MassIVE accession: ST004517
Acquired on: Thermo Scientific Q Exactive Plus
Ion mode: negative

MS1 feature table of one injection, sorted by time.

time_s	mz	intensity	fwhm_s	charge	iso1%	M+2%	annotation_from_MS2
79	154.0509	1.2e6	5	1	7	-	C7H8NO3-
80	159.0662	2.3e6	4	1	8	-
80	205.0353	1.3e6	5	1	7	-	C7H9O7-
81	180.0665	4.0e7	4	1	9	-
81	245.1142	1.7e6	4	1	12	-
81	361.1404	1.1e6	4	1	18	-	C18H21N2O6-
83	164.0717	1.2e6	8	1	9	-	Phenylalanine, C9H11NO2 [M-H]-
85	254.0705	1.9e6	5	1	8	5
87	157.0142	1.6e6	6	1	6	-
87	117.0192	3.4e7	4	1	5	1
87	147.0298	2.8e7	4	1	6	1
87	175.0247	8.9e6	6	1	6	1
87	292.1037	1.6e6	6	1	13	2
90	273.0728	3.3e6	5	1	10	2
90	227.0674	2.5e6	5	1	10	1
90	89.0244	1.2e6	18	-	-	-
90	218.0670	2.4e6	5	1	9	1
90	173.0931	1.2e6	5	1	7	-
93	231.0986	1.2e6	5	1	9	-
94	245.1142	1.0e6	7	1	11	-	C10H17N2O5-
94	126.9359	1.0e6	5	-	-	-
96	130.0872	6.5e6	9	1	6	-
96	188.0564	2.9e6	6	1	8	1	C7H10NO5-
96	133.0506	1.2e6	4	1	5	-
97	181.0367	5.9e6	5	1	6	1
97	218.1034	1.3e6	30	1	10	-	pantothenic acid, C9H17NO5 [M-H]-
98	161.0455	5.5e6	6	1	7	1
99	266.0894	1.7e6	6	1	11	1	2'-Deoxyguanosine, C10H13N5O4 [M-H]-
99	125.0356	2.8e6	7	1	5	-
103	251.0786	3.9e6	7	1	10	1
103	180.0529	1.2e6	7	1	6	1
104	182.0460	2.0e6	8	1	8	1
107	159.0663	3.4e6	5	-	-	-
113	89.0244	1.0e6	9	-	-	-
114	159.0663	1.1e7	4	1	8	1
115	267.0735	2.9e6	7	1	10	1	C10H11N4O5-
124	202.0722	1.1e6	7	1	9	1	C8H12NO5-
134	131.0350	1.5e6	7	1	5	1
140	165.0418	1.3e6	9	-	-	-
143	164.0718	2.0e6	2	-	-	-
